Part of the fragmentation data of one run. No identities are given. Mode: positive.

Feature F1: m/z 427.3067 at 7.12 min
193.196: 0.29
210.869: 0.19
240.109: 0.27
285.267: 0.31
301.291: 0.24
302.307: 0.29
306.983: 0.37
308.948: 0.26
319.297: 0.23
324.320: 0.24
324.385: 0.28
336.324: 0.20
341.141: 0.12
347.322: 0.23
360.125: 0.17
362.337: 0.23
367.184: 0.19
382.345: 0.24
391.208: 0.19
425.232: 0.16
425.296: 0.30
427.301: 1.00

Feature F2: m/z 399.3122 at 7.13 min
90.976: 0.06
101.093: 0.05
142.936: 0.07
165.966: 0.03
206.093: 0.05
251.105: 0.03
282.279: 0.03
289.083: 0.02
289.171: 0.04
296.303: 0.05
318.214: 0.06
337.401: 0.06
345.043: 0.06
352.327: 0.05
353.241: 0.05
367.451: 0.02
377.685: 0.03
395.785: 0.03
397.185: 0.09
397.264: 0.08
397.659: 0.03
399.309: 1.00

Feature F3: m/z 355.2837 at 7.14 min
109.097: 0.08
120.101: 0.12
132.102: 0.09
137.063: 0.09
147.082: 0.08
151.110: 0.08
159.045: 0.10
176.141: 0.10
239.029: 0.08
263.231: 0.10
278.015: 0.08
279.190: 0.08
282.280: 1.00
282.336: 0.08
287.162: 0.09
317.168: 0.09
331.305: 0.16
332.306: 0.08
353.162: 0.14
353.269: 0.14
353.301: 0.12
355.282: 0.76

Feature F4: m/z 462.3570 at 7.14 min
99.090: 0.07
123.937: 0.09
207.028: 0.06
217.998: 0.06
253.139: 0.09
267.241: 0.05
283.028: 0.05
326.886: 0.06
348.287: 0.09
355.078: 0.08
369.306: 0.06
373.914: 0.07
380.322: 0.11
397.187: 0.10
397.282: 0.07
405.951: 0.07
443.456: 0.09
455.376: 0.05
457.948: 0.06
460.300: 0.11
460.782: 0.10
462.357: 1.00

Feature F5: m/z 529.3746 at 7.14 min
89.057: 0.08
102.068: 0.10
209.119: 0.09
253.051: 0.09
254.962: 0.10
265.145: 0.08
299.189: 0.09
320.193: 0.09
329.187: 0.22
380.322: 0.13
397.199: 0.11
397.448: 0.09
409.268: 0.11
482.310: 0.09
482.817: 0.11
526.347: 0.24
526.391: 0.12
526.840: 0.22
527.356: 0.22
527.558: 0.10
527.850: 0.11
529.373: 1.00

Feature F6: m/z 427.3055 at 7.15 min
109.101: 0.17
151.103: 0.15
198.184: 0.14
220.933: 0.18
222.182: 0.18
287.145: 0.13
288.922: 0.20
289.949: 0.15
295.916: 0.15
309.312: 0.15
311.295: 0.15
313.245: 0.17
336.326: 0.17
355.345: 0.16
357.327: 0.17
382.326: 0.14
383.330: 0.15
409.449: 0.14
418.830: 0.13
425.288: 0.23
425.315: 0.17
427.306: 1.00

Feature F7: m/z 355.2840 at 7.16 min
77.004: 0.09
90.979: 0.06
113.079: 0.06
120.103: 0.14
123.132: 0.06
218.774: 0.06
238.003: 0.06
282.279: 1.00
285.191: 0.06
287.067: 0.06
288.920: 0.10
300.153: 0.06
303.179: 0.07
313.289: 0.10
331.305: 0.11
332.316: 0.07
338.348: 0.33
339.391: 0.07
353.263: 0.10
353.290: 0.07
353.405: 0.07
355.282: 0.65

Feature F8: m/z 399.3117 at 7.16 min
107.071: 0.12
129.987: 0.15
200.068: 0.20
243.210: 0.15
262.921: 0.15
264.171: 0.11
270.155: 0.20
296.299: 0.14
303.148: 0.12
307.168: 0.09
332.186: 0.13
335.296: 0.07
349.189: 0.14
355.299: 0.15
360.681: 0.20
379.178: 0.09
380.694: 0.21
394.670: 0.07
397.198: 0.28
397.260: 0.14
397.318: 0.16
399.311: 1.00

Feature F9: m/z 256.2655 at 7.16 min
97.030: 0.53
102.092: 0.84
107.087: 0.64
133.073: 0.50
188.031: 0.64
194.950: 0.70
203.072: 1.00
227.130: 0.88
229.149: 0.75
233.061: 0.97
236.952: 0.94

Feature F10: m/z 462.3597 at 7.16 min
89.062: 0.08
97.100: 0.09
117.090: 0.10
149.141: 0.10
207.048: 0.10
227.022: 0.10
263.089: 0.11
280.194: 0.10
297.115: 0.08
301.060: 0.11
380.306: 0.08
381.218: 0.10
403.155: 0.09
405.294: 0.11
416.269: 0.11
431.246: 0.09
437.226: 0.10
455.257: 0.11
456.816: 0.12
460.306: 0.40
460.799: 0.15
462.354: 1.00

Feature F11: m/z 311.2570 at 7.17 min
101.967: 0.25
111.115: 0.20
139.110: 0.22
167.034: 0.33
206.110: 0.22
309.217: 0.23
311.257: 1.00

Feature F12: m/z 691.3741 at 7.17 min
99.080: 0.12
126.143: 0.13
177.108: 0.09
212.139: 0.13
218.195: 0.10
221.080: 0.09
238.110: 0.10
283.260: 0.12
326.239: 0.09
345.139: 0.11
380.317: 0.31
381.316: 0.10
435.203: 0.10
445.235: 0.11
560.815: 0.13
572.420: 0.17
587.409: 0.12
610.652: 0.13
611.465: 0.10
655.405: 0.11
687.469: 0.10
691.364: 1.00

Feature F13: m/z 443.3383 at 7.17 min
111.079: 0.13
142.936: 0.20
151.142: 0.22
172.946: 0.26
187.979: 0.18
203.089: 0.20
254.251: 0.27
255.251: 0.14
299.257: 0.24
302.933: 0.17
377.206: 0.20
379.186: 0.15
394.259: 0.16
397.187: 0.25
405.290: 0.24
407.226: 0.15
429.084: 0.15
441.220: 0.14
441.255: 0.19
441.316: 0.19
441.361: 0.40
443.335: 1.00

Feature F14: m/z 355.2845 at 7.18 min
77.006: 0.12
82.002: 0.12
95.020: 0.12
109.107: 0.11
111.117: 0.23
113.094: 0.13
120.098: 0.21
139.180: 0.11
149.083: 0.12
183.219: 0.12
202.809: 0.13
226.193: 0.13
282.280: 0.73
296.306: 0.12
314.285: 0.14
321.313: 0.32
331.308: 0.31
338.344: 0.58
339.347: 0.23
345.208: 0.17
353.264: 0.26
355.283: 1.00

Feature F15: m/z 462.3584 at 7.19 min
133.081: 0.19
155.095: 0.19
199.121: 0.13
214.917: 0.15
223.057: 0.14
225.037: 0.16
251.134: 0.17
265.167: 0.15
284.878: 0.18
310.979: 0.11
344.201: 0.13
353.259: 0.12
356.872: 0.12
359.300: 0.12
370.339: 0.12
394.295: 0.14
423.377: 0.14
440.234: 0.11
460.300: 0.88
460.471: 0.15
460.802: 0.80
462.353: 1.00

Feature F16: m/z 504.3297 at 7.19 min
102.068: 0.23
117.088: 0.13
133.089: 0.11
221.137: 0.14
273.096: 0.11
276.167: 0.19
276.888: 0.11
288.349: 0.12
294.140: 0.13
308.246: 0.15
344.094: 0.11
395.227: 0.15
395.729: 0.18
427.356: 0.11
459.294: 0.15
467.247: 0.12
467.759: 0.21
501.374: 0.13
501.493: 0.12
501.836: 0.13
502.286: 0.14
504.325: 1.00

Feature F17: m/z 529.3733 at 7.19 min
216.272: 0.12
242.210: 0.11
278.755: 0.13
292.961: 0.16
298.890: 0.15
311.232: 0.12
329.187: 0.16
331.201: 0.17
393.758: 0.12
393.919: 0.12
419.246: 0.17
462.124: 0.14
483.254: 0.17
488.172: 0.16
526.343: 0.68
526.412: 0.18
526.840: 0.50
527.339: 0.23
527.416: 0.12
527.563: 0.23
527.847: 0.12
529.370: 1.00

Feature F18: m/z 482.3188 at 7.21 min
89.061: 0.07
102.064: 0.06
166.084: 0.06
177.108: 0.07
279.911: 0.06
315.001: 0.06
345.239: 0.07
349.297: 0.07
373.229: 0.12
379.182: 0.11
384.244: 0.06
390.265: 0.06
406.336: 0.06
419.250: 0.06
437.239: 0.06
445.730: 0.06
471.329: 0.06
472.321: 0.05
479.354: 0.06
479.859: 0.06
480.298: 0.06
482.315: 1.00

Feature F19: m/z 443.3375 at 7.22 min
99.044: 0.21
135.054: 0.12
139.110: 0.16
175.082: 0.12
195.067: 0.15
213.108: 0.14
215.115: 0.12
225.168: 0.12
226.071: 0.17
306.300: 0.16
352.348: 0.11
353.349: 0.12
404.321: 0.14
425.356: 0.16
427.310: 0.12
440.522: 0.15
440.756: 0.13
441.226: 0.15
441.322: 0.20
441.374: 0.14
441.437: 0.11
443.338: 1.00

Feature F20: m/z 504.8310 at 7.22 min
89.064: 0.17
118.041: 0.19
133.087: 0.15
237.215: 0.15
241.220: 0.14
248.095: 0.15
277.140: 0.18
299.223: 0.18
315.223: 0.15
374.214: 0.17
375.211: 0.15
393.276: 0.17
404.862: 0.14
410.286: 0.13
435.178: 0.14
437.243: 0.16
460.215: 0.14
501.859: 0.21
502.888: 0.17
503.071: 0.17
503.308: 0.19
504.831: 1.00

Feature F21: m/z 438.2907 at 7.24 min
87.067: 0.07
89.060: 0.07
119.092: 0.08
166.097: 0.09
177.111: 0.07
184.838: 0.07
187.165: 0.06
197.035: 0.05
232.122: 0.08
285.257: 0.06
285.297: 0.06
288.917: 0.06
320.196: 0.08
329.187: 0.11
374.322: 0.07
376.325: 0.07
398.154: 0.06
399.171: 0.07
431.659: 0.07
435.785: 0.08
436.199: 0.06
438.287: 1.00

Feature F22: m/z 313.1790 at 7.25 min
123.114: 0.12
135.051: 0.06
135.123: 0.13
155.025: 0.07
155.963: 0.11
158.972: 0.09
161.095: 0.11
162.099: 0.11
187.051: 0.06
203.117: 0.08
257.244: 0.12
269.182: 0.06
275.256: 0.07
293.185: 0.13
311.049: 0.06
311.169: 0.51
311.221: 0.17
311.260: 0.22
313.178: 1.00

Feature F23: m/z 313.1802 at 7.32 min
90.976: 0.04
135.042: 0.06
136.045: 0.04
161.097: 0.09
162.115: 0.06
175.949: 0.03
184.889: 0.03
186.219: 0.06
205.089: 0.06
227.100: 0.03
238.885: 0.02
246.194: 0.05
259.120: 0.01
263.240: 0.05
273.142: 0.07
308.040: 0.02
310.096: 0.03
311.159: 0.08
311.263: 0.03
313.179: 1.00

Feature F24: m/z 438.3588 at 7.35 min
119.083: 0.02
149.064: 0.02
159.118: 0.02
166.105: 0.01
179.066: 0.02
187.100: 0.02
210.770: 0.02
259.757: 0.02
326.900: 0.02
329.697: 0.02
350.342: 0.02
366.182: 0.02
366.212: 0.02
367.130: 0.01
374.891: 0.02
393.209: 0.02
405.726: 0.02
408.792: 0.02
423.368: 0.02
428.878: 0.02
436.785: 0.02
438.355: 1.00

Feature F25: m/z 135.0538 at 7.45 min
105.948: 0.27
108.091: 0.39
117.103: 0.23
135.053: 1.00

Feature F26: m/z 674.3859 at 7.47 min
199.129: 0.36
210.213: 0.50
257.997: 0.37
299.185: 0.31
312.295: 0.29
320.823: 0.36
320.919: 0.32
369.305: 0.37
381.305: 0.35
384.197: 1.00
450.322: 0.31
496.884: 0.35
499.699: 0.32
535.862: 0.38
540.365: 0.30
560.287: 0.32
595.282: 0.36
605.383: 0.29
635.943: 0.33
670.392: 0.45
671.438: 0.43
671.917: 0.35

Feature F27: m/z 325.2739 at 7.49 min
85.059: 0.10
97.049: 0.10
165.127: 0.10
183.157: 0.07
268.295: 0.10
286.222: 0.05
289.698: 0.07
318.206: 0.05
321.051: 0.03
323.118: 0.05
325.272: 1.00

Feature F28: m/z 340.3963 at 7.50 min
97.100: 0.03
100.072: 0.04
149.132: 0.05
163.073: 0.04
167.821: 0.05
183.041: 0.04
185.969: 0.03
193.190: 0.04
232.861: 0.03
254.241: 0.04
256.074: 0.05
257.138: 0.04
282.282: 0.03
290.996: 0.04
298.144: 0.05
307.213: 0.04
318.217: 0.03
321.312: 0.03
322.303: 0.04
338.188: 0.04
338.342: 0.04
340.393: 1.00

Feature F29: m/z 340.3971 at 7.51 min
95.090: 0.04
98.108: 0.05
123.119: 0.04
125.095: 0.05
125.877: 0.03
142.122: 0.03
170.153: 0.03
178.076: 0.04
208.924: 0.05
219.955: 0.04
239.229: 0.03
262.051: 0.03
263.198: 0.05
272.872: 0.05
273.233: 0.04
316.191: 0.04
317.742: 0.04
324.213: 0.03
332.799: 0.04
336.904: 0.04
338.347: 0.12
340.396: 1.00

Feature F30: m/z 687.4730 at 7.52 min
128.118: 0.23
179.102: 0.26
189.053: 0.22
318.051: 0.26
325.272: 1.00
326.273: 0.55
327.404: 0.23
364.274: 0.26
379.341: 0.24
385.209: 0.23
425.257: 0.25
425.289: 0.32
487.250: 0.24
500.789: 0.32
518.810: 0.25
571.348: 0.24
619.372: 0.24
655.614: 0.33
676.199: 0.33
676.302: 0.23
676.608: 0.33
684.697: 0.36

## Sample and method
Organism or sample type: Homo sapiens
Instrument: maXis
Clinical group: healthy
Material: hand skin swab
Method: C18 reverse phase, ESI positive, maXis
Extract: ethanol-water (1:1)
Dataset: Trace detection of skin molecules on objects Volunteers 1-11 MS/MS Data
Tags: proteomics
